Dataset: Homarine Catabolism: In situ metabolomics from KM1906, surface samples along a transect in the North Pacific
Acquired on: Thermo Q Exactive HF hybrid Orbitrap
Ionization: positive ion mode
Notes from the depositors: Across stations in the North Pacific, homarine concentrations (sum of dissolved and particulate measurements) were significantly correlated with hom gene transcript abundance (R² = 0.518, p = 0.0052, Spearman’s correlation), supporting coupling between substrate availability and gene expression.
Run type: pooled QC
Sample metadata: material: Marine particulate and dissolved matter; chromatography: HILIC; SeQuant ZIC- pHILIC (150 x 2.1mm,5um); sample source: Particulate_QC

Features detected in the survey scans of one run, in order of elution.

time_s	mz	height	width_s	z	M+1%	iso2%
554	164.136	3.7e4	16	-	-	-
554	153.077	2.4e4	10	-	-	-
554	105.034	2.3e4	5	-	-	-
555	408.175	1.2e5	25	-	-	-
555	312.987	7.1e4	52	-	-	-
555	258.109	6.8e4	15	-	-	-
555	270.148	6.1e4	36	-	-	-
555	97.040	5.9e4	14	-	-	-
555	105.045	4.9e4	75	-	-	-
555	195.122	4.2e4	39	-	-	-
555	159.077	3.8e4	7	-	-	-
555	153.054	3.4e4	9	-	-	-
555	101.060	2.9e4	16	-	-	-
555	184.133	9.1e4	15	-	-	-
556	245.059	9.5e4	12	-	-	-
556	437.001	3.9e4	36	-	-	-
556	260.113	3.5e4	17	-	-	-
556	193.089	2.7e4	14	-	-	-
556	234.185	2.5e4	9	-	-	-
557	169.028	8.9e4	40	-	-	-
557	735.042	6.5e4	23	-	-	-
557	284.134	5.1e4	14	-	-	-
557	733.045	4.0e4	12	-	-	-
557	107.086	3.1e4	13	-	-	-
557	244.118	2.8e4	10	-	-	-
558	146.092	5.6e4	16	-	-	-
558	170.092	4.3e4	27	-	-	-
558	125.090	3.5e4	15	-	-	-
558	124.040	3.4e4	11	-	-	-
558	419.316	3.0e4	15	-	-	-
558	227.175	2.7e4	10	-	-	-
559	77.043	1.0e5	10	-	-	-
559	276.066	6.6e4	13	-	-	-
559	146.064	3.8e4	22	-	-	-
559	155.154	3.7e4	18	-	-	-
560	252.144	9.2e4	15	-	-	-
560	145.105	7.6e4	15	-	-	-
560	736.040	6.8e4	11	-	-	-
560	91.042	4.0e4	11	-	-	-
560	127.075	2.8e4	7	-	-	-
